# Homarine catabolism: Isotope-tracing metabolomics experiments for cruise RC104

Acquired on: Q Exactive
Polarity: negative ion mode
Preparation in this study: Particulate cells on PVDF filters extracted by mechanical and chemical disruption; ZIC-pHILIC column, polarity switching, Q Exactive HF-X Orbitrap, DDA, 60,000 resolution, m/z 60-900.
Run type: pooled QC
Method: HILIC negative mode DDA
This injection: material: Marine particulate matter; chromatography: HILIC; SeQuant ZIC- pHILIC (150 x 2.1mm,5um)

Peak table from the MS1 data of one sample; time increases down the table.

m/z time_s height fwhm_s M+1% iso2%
113.023 1425 2.3e4 13 - -
184.062 1426 5.9e4 16 - -
131.990 1426 5.4e4 36 - -
174.973 1426 4.4e4 17 - -
126.055 1426 3.3e4 17 - -
104.034 1426 2.7e4 11 - -
200.093 1426 2.2e4 22 - -
89.980 1427 8.0e4 28 - -
200.057 1427 5.5e4 36 - -
111.988 1427 5.3e4 25 - -
212.018 1427 3.3e4 71 - -
163.070 1427 3.2e4 26 - -
234.099 1427 2.8e4 27 - -
182.027 1427 2.5e4 20 - -
141.041 1427 1.7e4 10 - -
106.016 1428 6.4e4 17 - -
228.089 1428 5.3e4 31 - -
188.954 1428 4.9e4 16 - -
174.078 1428 4.2e4 28 - -
93.019 1428 4.1e4 24 - -
99.988 1428 3.5e4 22 - -
151.070 1428 3.3e4 31 - -
155.056 1428 3.1e4 36 - -
133.014 1428 2.5e4 9 - -
234.063 1428 2.2e4 27 - -
196.062 1428 2.2e4 8 - -
198.955 1429 6.1e4 17 - -
239.078 1429 2.1e4 17 - -
229.084 1430 4.7e4 11 - -
173.977 1430 4.5e4 17 - -
124.027 1430 3.8e4 15 - -
280.905 1430 3.5e4 16 - -
107.060 1430 3.3e4 7 - -
120.027 1430 3.1e4 31 - -
121.059 1430 2.8e4 37 - -
202.062 1430 2.7e4 9 - -
129.066 1430 2.7e4 9 - -
134.043 1430 2.5e4 9 - -
184.036 1430 2.5e4 19 - -
160.953 1431 5.0e4 19 - -
240.946 1431 3.5e4 14 - -
211.062 1431 3.3e4 21 - -
185.082 1431 3.2e4 7 - -
148.062 1431 3.0e4 32 - -
116.983 1431 2.8e4 6 - -
283.631 1431 2.5e4 25 - -
165.066 1433 4.6e4 21 - -
136.039 1433 4.5e4 18 - -
61.003 1433 3.7e4 19 - -
186.078 1434 6.9e4 32 - -
215.057 1434 5.1e4 14 - -
124.059 1434 2.6e4 44 - -
240.089 1434 2.4e4 11 - -
198.078 1435 6.2e4 10 - -
162.078 1435 5.9e4 25 - -
99.007 1435 5.7e4 21 - -
125.054 1435 4.9e4 16 - -
124.003 1435 4.8e4 10 - -
201.041 1435 3.9e4 11 - -
146.046 1435 3.8e4 34 - -
118.013 1435 3.8e4 9 - -
119.043 1435 3.6e4 22 - -
125.046 1435 3.0e4 10 - -
106.029 1435 3.0e4 12 - -
191.093 1436 6.4e4 21 - -
119.060 1436 5.5e4 46 - -
103.029 1436 5.0e4 25 - -
247.912 1436 4.5e4 15 - -
119.048 1436 3.8e4 16 - -
210.051 1436 3.0e4 26 - -
304.920 1437 5.7e4 15 - -
126.066 1437 4.9e4 28 - -
227.057 1437 3.7e4 6 - -
61.026 1437 3.1e4 24 - -
239.923 1438 6.5e4 22 - -
143.035 1438 5.2e4 39 - -
129.091 1438 3.9e4 46 - -
259.919 1439 5.9e4 24 - -
84.044 1439 5.2e4 25 - -
165.049 1439 4.9e4 15 - -
94.011 1439 4.4e4 24 - -
119.035 1440 7.4e4 44 - -
246.099 1440 4.3e4 12 - -
196.036 1440 3.1e4 8 - -
176.065 1441 5.6e4 11 - -
156.056 1441 4.2e4 20 - -
82.016 1441 4.2e4 31 - -
61.014 1441 4.1e4 25 - -
211.279 1441 4.0e4 15 - -
138.038 1442 8.2e4 11 - -
158.955 1442 6.3e4 13 - -
179.045 1442 5.9e4 9 - -
244.084 1442 5.1e4 26 - -
161.035 1442 4.5e4 27 - -
313.902 1442 4.5e4 8 - -
106.016 1443 8.0e4 7 - -
157.122 1443 6.5e4 34 - -
220.083 1443 6.5e4 22 - -
146.054 1443 6.4e4 38 - -
158.046 1443 5.8e4 29 - -
204.077 1443 4.6e4 10 - -
174.041 1443 4.1e4 36 - -
100.022 1443 3.8e4 21 - -
131.045 1445 8.7e4 22 - -
197.067 1445 6.5e4 23 - -
106.048 1445 6.0e4 20 - -
84.021 1445 5.9e4 22 - -
107.011 1445 5.8e4 20 - -
142.040 1446 8.3e4 37 - -
112.022 1446 7.4e4 27 - -
139.061 1446 6.0e4 16 - -
220.950 1446 6.0e4 14 - -
80.013 1446 5.8e4 16 - -
121.014 1446 5.4e4 10 - -
451.852 1448 9.3e4 11 - -
207.088 1448 9.2e4 28 - -
95.060 1448 7.9e4 26 - -
219.088 1448 7.4e4 12 - -
61.003 1448 3.9e4 11 - -
216.088 1448 8.6e4 47 - -
147.055 1448 7.8e4 20 - -
204.052 1448 7.8e4 13 - -
108.038 1448 7.4e4 46 - -
204.088 1448 7.1e4 29 - -
175.025 1448 6.3e4 17 - -
208.072 1448 5.9e4 21 - -
196.935 1449 1.0e5 28 - -
106.015 1449 8.8e4 7 - -
91.021 1449 8.7e4 431 - -
96.044 1449 8.0e4 41 - -
107.037 1449 6.6e4 18 - -
148.014 1449 5.3e4 29 - -
345.887 1450 9.4e4 22 - -
206.937 1450 8.3e4 24 - -
160.953 1450 7.3e4 5 - -
120.971 1450 6.8e4 116 - -
133.059 1450 6.3e4 56 - -
112.984 1450 5.4e4 9 - -
147.019 1450 5.1e4 29 - -
419.867 1451 9.6e4 27 - -
398.869 1451 8.9e4 12 - -
61.998 1451 6.7e4 11 - -
233.068 1451 5.7e4 9 - -
162.041 1451 5.6e4 11 - -
165.077 1452 9.3e4 52 - -
431.855 1452 6.6e4 17 - -
115.029 1452 6.4e4 43 - -
104.034 1452 5.1e4 14 - -
92.049 1454 9.5e4 32 - -
153.041 1454 8.7e4 26 - -
353.895 1454 7.9e4 29 - -
143.107 1454 7.1e4 30 - -
90.990 1454 6.1e4 14 - -
144.019 1455 9.5e4 31 - -
146.071 1455 9.2e4 17 - -
118.003 1455 9.1e4 14 - -
117.045 1455 8.8e4 22 - -
188.046 1455 8.6e4 11 - -
200.057 1455 8.3e4 8 - -
164.082 1455 8.1e4 23 - -
124.003 1455 8.0e4 10 - -
199.062 1455 7.8e4 19 - -
219.052 1455 7.7e4 11 - -
132.029 1455 7.7e4 26 - -
230.068 1455 7.5e4 17 - -
192.052 1455 6.7e4 7 - -
251.919 1456 9.3e4 22 - -
124.998 1456 5.1e4 11 - -
130.050 1456 4.6e4 7 - -
284.905 1457 8.9e4 6 - -
251.421 1457 8.6e4 21 - -
180.925 1457 5.4e4 12 - -
148.014 1458 8.8e4 11 - -
288.920 1458 8.7e4 24 - -
516.331 1458 8.2e4 10 - -
103.002 1458 6.9e4 21 - -
169.061 1459 8.9e4 30 - -
184.007 1459 8.8e4 11 - -
295.922 1459 7.8e4 16 - -
163.025 1459 7.7e4 22 - -
235.083 1460 6.6e4 4 - -
159.040 1461 9.7e4 19 - -
229.950 1461 9.4e4 22 - -
84.021 1461 9.2e4 6 - -
473.859 1461 9.0e4 14 - -
185.046 1461 8.0e4 26 - -
83.032 1461 8.0e4 30 - -
223.083 1461 7.8e4 41 - -
157.025 1461 6.8e4 6 - -
190.073 1461 9.5e4 62 - -
99.007 1461 8.7e4 11 - -
158.955 1461 7.1e4 12 - -
122.043 1463 9.4e4 7 - -
136.039 1463 6.3e4 6 - -
258.909 1465 9.4e4 18 - -
206.057 1465 8.8e4 21 - -
134.972 1465 8.4e4 15 - -
174.030 1465 7.5e4 31 - -
160.953 1465 6.8e4 7 - -
313.902 1466 8.9e4 26 - -
